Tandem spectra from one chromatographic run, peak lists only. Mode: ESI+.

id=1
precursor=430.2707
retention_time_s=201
86.094:50
87.097:6
116.068:5
120.080:16
129.101:11
136.079:8
157.098:6
166.086:18
183.152:9
184.154:8
211.145:13
235.140:6
240.135:6
243.129:6
254.150:7
263.140:6
298.209:7
322.227:7
333.739:8
334.238:10
339.240:6
347.731:15
367.230:6
371.238:6
422.189:6
428.239:12
428.751:7
430.272:100

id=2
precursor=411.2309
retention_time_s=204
84.080:41
85.036:32
86.095:45
110.070:57
120.080:99
137.051:39
145.100:35
172.117:31
216.118:45
217.135:38
219.080:34
244.112:56
245.129:40
247.148:46
251.129:40
279.170:43
284.146:35
362.139:37
364.258:48
373.250:42
375.196:37
375.264:40
391.268:50
393.161:49
393.272:38
409.206:60
409.280:61
411.235:100

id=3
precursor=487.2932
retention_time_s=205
84.079:18
86.095:88
102.052:13
120.080:66
129.103:28
141.104:12
166.087:87
177.055:13
183.114:14
183.151:48
200.142:80
206.120:18
211.146:22
228.134:54
240.135:17
243.133:15
245.185:13
258.150:15
279.173:14
339.244:14
356.218:14
371.224:15
404.760:20
473.216:12
484.301:36
485.219:14
485.268:22
487.293:100

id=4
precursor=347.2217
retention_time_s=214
120.081:47
121.099:40
137.045:33
145.067:31
152.030:34
159.083:38
173.124:31
183.062:47
209.126:31
227.162:34
230.159:58
253.139:29
259.133:38
274.187:35
291.196:72
293.214:56
295.096:28
309.094:32
309.198:31
311.211:55
328.085:33
328.170:33
329.217:100
330.217:31
345.118:58
345.194:62
345.676:40
347.222:70

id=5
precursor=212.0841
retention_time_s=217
84.078:2
105.046:3
107.047:2
122.067:3
128.062:4
148.074:10
157.001:4
160.075:3
163.011:3
173.086:2
178.115:2
182.124:2
183.018:2
183.069:3
186.027:4
188.074:3
189.156:4
195.120:3
196.082:2
200.092:4
201.107:3
203.022:3
203.079:5
204.164:4
205.077:3
206.024:4
209.056:4
212.083:100

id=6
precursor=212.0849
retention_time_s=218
121.065:5
125.983:4
146.059:8
147.081:3
148.075:3
148.098:2
151.828:3
160.068:4
165.151:13
166.129:4
179.132:4
183.084:4
187.011:3
188.156:9
193.067:2
193.121:4
194.102:5
195.125:6
199.024:2
201.105:4
202.105:4
203.025:4
203.081:3
205.018:11
206.018:2
212.085:100

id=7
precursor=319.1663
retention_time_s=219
130.061:9
134.060:13
135.068:9
138.090:9
148.076:87
149.081:6
150.090:11
163.097:8
166.086:84
167.086:8
176.070:8
178.085:8
190.091:8
194.081:100
230.122:20
255.118:9
256.185:7
257.133:8
259.144:10
265.180:9
272.715:7
273.161:19
286.145:6
301.152:71
302.160:11
317.124:9
317.215:8
319.169:62

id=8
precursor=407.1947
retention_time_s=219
86.096:9
102.059:4
116.069:4
120.080:9
127.088:5
129.099:6
152.032:4
160.074:6
161.094:5
170.058:5
184.077:6
196.137:5
197.129:4
213.130:4
213.161:6
249.159:4
251.082:5
258.151:5
275.182:5
279.169:4
293.191:4
335.203:5
371.255:5
388.256:4
393.197:4
405.185:4
405.244:9
407.198:100

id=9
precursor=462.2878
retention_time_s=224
104.051:13
116.069:6
120.078:10
125.093:4
126.092:4
131.085:4
133.032:14
150.059:100
151.057:4
155.121:4
156.074:5
160.046:5
171.078:4
189.121:5
203.138:4
205.098:4
226.166:6
230.164:5
291.253:4
305.196:6
389.234:4
429.092:4
459.341:5
460.165:6
460.193:7
460.254:15
460.342:4
462.284:15

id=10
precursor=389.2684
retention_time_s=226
132.085:23
133.095:39
136.062:23
147.117:57
159.118:24
171.113:22
179.117:21
181.103:22
183.105:19
193.102:18
212.102:19
235.170:27
270.194:28
292.149:25
337.203:19
341.252:19
343.258:30
351.078:43
353.106:48
353.251:100
354.224:24
369.097:33
370.196:19
371.262:82
372.270:40
387.174:57
387.242:58
389.272:43

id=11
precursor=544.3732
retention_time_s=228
86.095:90
116.070:37
120.085:27
129.101:29
130.085:29
156.074:25
157.130:26
159.119:23
165.060:28
173.128:75
185.164:28
201.124:62
202.087:23
213.161:45
217.134:33
229.159:32
245.186:37
259.090:28
291.168:25
300.191:72
337.127:27
341.137:26
344.264:25
413.276:48
485.591:44
485.928:38
541.288:46
544.370:100

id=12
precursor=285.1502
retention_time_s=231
82.062:25
86.094:29
91.054:25
93.068:26
107.047:100
114.060:30
121.044:26
123.042:50
131.047:28
133.066:41
164.113:30
165.068:30
191.108:27
201.125:29
226.078:42
231.210:25
240.124:40
249.056:30
251.930:25
257.250:93
261.135:30
265.092:28
266.181:60
267.136:99
268.106:32
269.188:42
270.057:87
270.129:26

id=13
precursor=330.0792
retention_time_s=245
141.065:11
161.094:13
168.087:13
187.115:22
187.147:11
192.013:22
206.028:19
206.129:22
209.132:11
211.077:48
211.111:17
212.126:20
253.088:100
267.173:18
268.109:12
270.051:12
271.094:41
285.184:19
292.196:14
293.090:28
295.102:12
296.156:11
297.038:13
311.098:19
312.303:17
313.070:17
315.874:11
330.081:60

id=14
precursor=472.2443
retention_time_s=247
114.055:10
119.082:11
120.080:12
124.073:12
131.085:15
138.091:10
139.100:9
158.099:9
168.100:10
169.107:10
180.101:100
188.067:10
219.173:12
223.163:12
261.140:12
303.180:13
335.194:12
347.161:25
378.114:10
435.312:19
449.660:10
453.303:12
469.308:20
470.196:22
470.229:24
470.260:17
470.311:25
472.242:58

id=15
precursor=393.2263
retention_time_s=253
84.082:7
105.079:7
123.120:7
132.077:6
133.099:5
138.071:5
139.021:6
212.108:6
217.097:6
226.115:6
262.126:6
281.148:5
288.070:6
303.119:6
317.691:6
340.170:6
347.099:6
355.262:6
357.217:9
368.294:5
373.273:17
375.214:17
376.220:11
377.269:9
391.164:9
391.212:18
391.266:9
393.224:100

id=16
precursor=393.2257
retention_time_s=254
95.082:6
147.082:5
167.083:5
181.125:6
187.090:8
203.137:5
213.088:6
260.162:9
269.154:5
273.147:7
290.195:7
339.264:6
345.226:6
355.241:5
356.205:6
363.190:6
373.268:16
374.164:6
375.210:26
376.215:6
381.706:6
385.257:8
388.747:5
391.171:14
391.198:16
391.256:9
391.726:7
393.231:100

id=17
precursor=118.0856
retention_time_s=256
98.979:10
118.085:100

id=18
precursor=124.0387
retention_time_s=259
121.017:5
124.038:100

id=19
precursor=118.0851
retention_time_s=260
83.044:5
118.085:100

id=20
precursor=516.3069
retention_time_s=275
86.094:5
119.082:3
121.101:5
131.084:2
133.098:3
142.026:100
145.065:2
159.114:6
169.099:3
171.118:4
180.079:3
187.152:6
201.169:3
203.144:4
213.130:3
215.144:3
337.252:5
455.308:4
462.272:11
480.275:3
499.296:4
501.332:2
502.328:2
513.265:2
513.336:3
514.245:4
514.312:6
516.312:19

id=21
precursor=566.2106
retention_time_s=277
86.095:6
167.068:2
263.142:3
265.100:2
357.709:2
373.273:2
389.198:2
409.205:8
410.208:3
415.225:3
427.217:34
428.218:6
445.231:41
446.234:11
447.225:3
463.242:8
464.238:4
525.105:3
525.187:18
526.186:6
543.193:100
544.203:22
545.194:8
545.265:2
547.187:2
551.307:2
563.759:3
564.327:4

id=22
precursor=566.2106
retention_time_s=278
131.080:3
177.056:3
213.128:3
240.055:3
343.094:4
354.255:3
372.255:3
407.186:3
409.209:8
410.213:4
420.200:3
427.220:39
428.221:7
435.242:3
445.226:63
446.230:16
447.226:3
463.236:16
481.307:3
525.183:25
526.189:7
527.200:8
543.195:100
544.198:21
545.195:14
563.322:3
563.354:3
564.278:4

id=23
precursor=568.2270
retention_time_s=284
180.098:3
355.261:3
357.180:4
359.142:3
373.272:8
393.209:48
394.218:4
409.206:4
411.222:73
412.227:16
413.232:4
413.275:4
429.232:51
430.236:15
447.241:33
448.246:10
465.251:18
491.177:13
492.172:4
509.188:7
527.198:76
528.206:23
529.197:7
545.209:100
546.212:34
547.222:10
565.333:4
565.380:4

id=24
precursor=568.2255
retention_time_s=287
373.274:2
374.280:2
377.180:2
393.212:22
394.219:5
411.221:36
412.227:10
413.227:3
429.233:21
430.235:6
447.243:22
448.243:6
449.250:2
465.259:4
509.187:7
510.187:3
525.315:2
527.136:3
527.200:59
528.201:11
529.201:3
545.210:100
546.212:30
547.211:7
549.210:2
563.230:2
565.354:2
566.366:2

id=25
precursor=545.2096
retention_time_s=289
187.147:12
197.134:13
210.138:11
315.167:10
325.150:10
355.264:25
373.270:23
374.275:10
380.786:10
393.207:20
411.224:26
411.304:10
415.319:14
429.237:18
429.296:100
430.227:11
430.311:19
468.365:11
470.358:10
499.777:10
525.160:11
526.165:16
527.198:27
528.299:11
542.274:14
543.186:25
543.328:32
545.206:63

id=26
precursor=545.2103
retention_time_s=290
107.088:11
156.061:9
159.116:9
184.073:12
271.200:9
356.271:9
373.270:19
411.295:10
412.293:11
427.192:9
429.237:27
429.302:100
430.300:16
447.244:13
468.361:12
517.698:9
527.153:10
527.195:37
527.361:11
528.206:15
528.326:9
529.202:11
529.320:9
542.271:10
542.311:17
542.400:9
543.316:20
545.207:60

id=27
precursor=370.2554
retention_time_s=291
95.083:2
119.084:3
133.102:3
145.102:7
147.118:3
159.116:7
171.116:4
173.133:6
185.132:3
187.144:2
197.136:2
199.149:7
201.165:2
211.149:5
213.165:10
227.183:3
239.181:4
241.196:3
247.170:5
254.205:4
261.185:3
301.219:2
313.223:3
334.239:4
337.253:8
352.248:5
355.263:100
356.267:4

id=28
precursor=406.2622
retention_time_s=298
96.044:13
157.102:19
161.136:9
183.085:13
185.137:11
213.163:9
221.164:8
225.132:8
247.167:15
276.003:7
307.165:11
335.231:16
351.245:8
353.245:32
354.289:9
355.260:13
368.240:7
369.243:8
371.261:21
373.272:29
387.249:31
388.250:14
389.265:27
390.265:8
394.213:7
398.226:9
404.260:11
406.259:100

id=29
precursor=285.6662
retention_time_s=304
107.091:11
115.055:13
144.060:10
145.099:15
147.118:22
191.103:24
196.091:20
197.111:21
205.100:12
206.120:18
215.119:72
216.128:11
218.136:12
224.126:100
225.127:16
233.133:48
242.137:90
251.145:74
252.147:17
254.145:12
257.245:17
260.146:81
263.153:42
272.124:11
272.156:77
274.158:24
283.162:46
284.114:11

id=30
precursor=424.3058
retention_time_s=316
121.100:19
147.118:20
149.095:19
159.116:44
173.134:23
175.151:19
176.120:17
219.156:15
237.161:18
245.156:41
256.185:16
278.203:28
295.205:16
317.222:17
335.238:16
353.246:96
354.258:24
355.270:25
371.259:59
373.279:28
389.274:100
390.263:16
392.294:18
407.288:67
408.285:18
422.240:20
422.316:16
424.311:56

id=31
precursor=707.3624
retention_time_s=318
120.078:6
129.105:6
159.117:8
195.109:5
290.107:6
299.165:6
323.179:5
344.174:12
367.204:6
381.149:6
397.170:6
417.203:10
457.198:8
470.267:7
541.512:5
542.068:7
564.270:6
582.279:13
595.345:15
596.354:5
596.386:6
663.396:7
668.913:6
689.353:7
704.406:7
705.352:14
705.459:6
707.364:100

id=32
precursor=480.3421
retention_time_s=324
110.071:4
119.086:6
121.026:6
157.095:6
183.118:5
185.131:5
187.117:6
209.134:7
213.161:5
279.175:5
286.175:6
287.206:5
337.250:6
349.202:5
381.129:4
390.270:4
410.682:5
411.290:5
423.743:4
428.295:7
434.335:9
442.224:7
445.279:5
446.314:8
477.323:6
478.274:10
478.329:5
480.342:100

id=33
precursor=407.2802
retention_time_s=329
81.070:25
123.112:14
145.095:17
159.119:22
171.113:14
173.132:24
175.106:14
177.134:16
186.139:14
225.162:15
317.225:17
335.239:25
341.253:23
343.261:18
353.248:83
355.262:64
369.240:24
371.257:100
372.259:25
373.282:62
374.269:34
387.254:35
389.269:86
390.273:26
391.282:19
405.219:14
405.259:30
407.285:74

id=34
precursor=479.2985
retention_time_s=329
83.048:12
123.052:13
131.085:14
135.029:12
156.076:15
201.129:11
211.146:13
214.130:12
241.195:17
269.195:20
287.203:32
305.182:14
305.218:31
335.237:20
407.297:12
443.255:14
459.341:11
460.309:15
462.262:13
462.301:51
467.319:12
476.247:14
476.299:14
476.323:24
477.296:27
477.320:29
477.374:16
479.298:100

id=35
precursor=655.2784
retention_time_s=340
184.045:1
201.057:1
201.097:1
258.109:1
405.209:1
418.782:1
424.163:1
431.321:1
464.227:3
465.228:1
478.239:2
522.230:2
523.236:7
524.251:2
537.249:4
538.251:2
539.253:1
583.253:1
595.270:2
596.263:11
597.262:3
628.012:1
631.857:1
638.275:1
639.372:1
653.344:2
653.397:1
655.280:100

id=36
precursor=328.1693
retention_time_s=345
81.067:12
97.102:13
121.103:11
131.087:11
144.096:14
147.116:15
194.081:10
204.110:11
234.118:10
248.128:10
264.246:12
265.252:12
268.110:11
277.176:37
278.182:11
299.074:15
299.133:11
303.687:19
305.150:46
310.126:13
311.294:18
315.198:23
316.660:100
316.697:14
317.158:15
317.660:24
324.652:33
326.168:11

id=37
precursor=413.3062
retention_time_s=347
84.079:8
95.085:10
107.087:7
129.067:8
135.119:7
156.988:7
157.109:17
159.116:11
164.156:8
170.122:8
172.129:11
173.136:7
177.099:9
185.091:8
192.118:7
215.143:8
237.063:7
241.122:7
275.201:11
289.130:8
305.218:12
334.258:7
395.305:8
397.314:13
399.303:9
411.289:13
411.770:8
413.304:100

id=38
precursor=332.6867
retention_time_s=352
95.085:13
105.069:10
131.084:15
135.116:11
173.135:19
197.098:10
199.107:12
203.076:14
211.115:12
233.152:13
240.149:30
257.152:24
262.141:81
269.157:11
271.147:100
280.150:72
281.156:13
289.155:17
289.213:11
291.126:12
296.227:15
299.265:12
307.163:14
309.673:29
310.176:19
321.117:12
321.176:31
331.085:11

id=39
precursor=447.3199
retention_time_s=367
107.085:1
120.079:1
157.101:2
161.099:1
167.968:1
173.101:1
253.191:1
269.191:1
271.206:6
277.215:2
289.216:6
290.214:1
297.133:2
307.233:2
319.174:1
333.225:1
394.367:1
398.445:1
412.716:1
413.308:2
429.304:2
430.252:1
431.318:4
444.304:1
445.241:1
445.305:3
445.362:1
447.320:100

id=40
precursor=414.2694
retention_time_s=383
96.088:17
121.067:17
121.095:24
127.989:18
133.097:22
137.048:20
139.111:17
145.097:17
163.126:20
173.129:16
185.079:21
222.142:20
229.162:17
229.197:20
237.188:40
273.227:20
280.113:20
289.082:18
312.712:18
331.229:17
361.236:21
395.313:30
397.310:88
397.721:20
398.296:42
399.194:18
412.296:24
414.273:100

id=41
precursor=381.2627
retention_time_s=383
84.081:3
91.050:3
93.066:3
119.063:3
120.079:3
126.985:3
142.987:5
146.035:3
152.088:4
191.131:3
198.129:3
223.115:3
233.138:3
236.243:3
285.249:3
298.104:5
338.658:4
351.687:3
363.280:5
363.314:8
364.250:3
365.177:5
365.232:3
376.008:4
378.313:4
379.246:15
379.331:6
381.261:100

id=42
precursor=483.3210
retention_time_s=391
102.054:3
119.085:3
161.138:2
184.075:12
201.163:2
204.092:2
252.274:2
264.273:8
265.258:2
270.286:3
282.282:11
283.281:3
300.292:4
324.289:7
325.296:3
342.302:100
343.305:22
344.301:2
389.240:2
440.285:2
441.278:2
462.344:2
480.306:3
480.351:3
481.257:3
481.285:2
481.349:2
483.318:25

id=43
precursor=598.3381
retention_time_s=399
81.070:5
107.082:5
144.087:4
146.060:8
151.066:5
162.055:87
165.098:4
171.118:5
190.049:28
192.066:11
208.061:100
209.060:14
213.172:4
287.213:4
299.258:13
337.235:4
345.124:6
355.263:39
356.267:12
423.254:5
507.295:6
517.347:5
533.320:6
554.973:4
578.302:4
580.327:7
582.341:4
596.454:7

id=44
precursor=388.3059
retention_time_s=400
86.059:9
104.070:6
114.090:17
131.121:10
132.063:16
133.097:5
137.097:5
146.110:6
149.095:8
150.135:6
161.140:8
173.130:7
239.181:6
259.199:11
260.206:6
261.216:10
261.251:7
294.277:10
302.208:6
309.265:6
319.388:6
329.697:9
347.305:7
363.202:6
370.296:6
386.227:6
386.306:7
388.306:100

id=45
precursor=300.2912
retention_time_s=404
79.052:8
81.066:8
107.091:8
125.132:14
136.938:9
138.093:8
147.104:10
151.149:12
157.160:8
213.170:15
217.196:9
227.958:12
235.203:12
238.251:13
244.173:12
247.152:8
247.256:9
253.211:10
254.289:10
255.196:9
258.076:8
264.265:16
270.278:13
271.113:8
280.268:12
282.279:26
284.293:9
300.295:100

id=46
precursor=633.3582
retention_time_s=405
85.025:5
91.054:4
130.086:10
145.059:3
148.097:3
173.096:3
175.063:3
180.050:4
185.123:3
196.143:3
201.161:4
212.133:3
213.166:3
237.126:3
242.258:3
274.112:3
282.274:3
300.293:6
307.074:3
318.303:31
319.305:4
330.737:3
456.315:3
551.421:3
630.411:3
631.348:3
631.416:9
633.357:100

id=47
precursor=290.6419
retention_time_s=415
86.095:58
104.079:18
105.003:18
112.988:18
118.920:22
119.082:32
131.003:21
131.077:20
136.931:34
150.058:20
154.944:34
159.046:18
162.948:26
175.148:21
184.075:100
193.058:23
202.085:22
223.101:18
229.073:18
235.097:19
240.100:89
244.030:44
245.015:20
254.995:33
261.041:19
266.115:24
268.135:22
271.987:24

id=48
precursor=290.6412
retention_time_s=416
92.055:19
93.067:17
104.104:87
105.112:21
123.074:15
124.997:24
130.076:17
141.064:19
162.947:79
166.068:20
181.025:25
182.031:22
184.073:100
187.043:18
198.972:43
210.968:21
216.975:27
226.018:17
228.986:37
233.106:17
240.096:18
255.002:25
257.107:19
263.088:20
270.917:27
274.171:23
275.201:18
282.136:35

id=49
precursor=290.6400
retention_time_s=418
91.053:22
104.107:100
125.002:20
154.941:19
170.916:18
172.963:36
180.911:15
184.074:17
208.001:24
210.969:44
216.977:17
223.212:31
228.966:13
229.072:27
235.037:19
236.176:16
247.085:13
257.115:47
261.084:15
264.996:14
281.187:33
282.128:25

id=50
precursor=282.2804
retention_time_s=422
82.062:4
83.084:3
107.049:4
111.079:2
136.931:11
153.025:3
154.156:2
154.944:2
172.952:4
174.953:2
184.211:2
192.963:4
198.967:2
222.794:3
235.217:3
237.027:2
248.148:3
249.125:2
250.125:2
252.273:10
253.286:2
263.169:2
264.273:10
265.271:3
270.151:3
276.053:2
276.205:3
282.282:100

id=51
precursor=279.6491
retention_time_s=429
79.051:10
86.095:13
104.105:29
112.988:12
118.920:22
124.997:21
131.004:12
135.082:12
145.104:10
151.112:11
154.941:15
159.089:9
162.951:17
163.108:11
167.056:15
172.948:10
177.128:11
180.959:17
184.074:100
198.971:22
201.162:9
240.101:97
240.772:14
241.111:13
247.148:10
260.231:9
261.187:12
270.148:12

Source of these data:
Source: Mus musculus
MS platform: maXis
Preparation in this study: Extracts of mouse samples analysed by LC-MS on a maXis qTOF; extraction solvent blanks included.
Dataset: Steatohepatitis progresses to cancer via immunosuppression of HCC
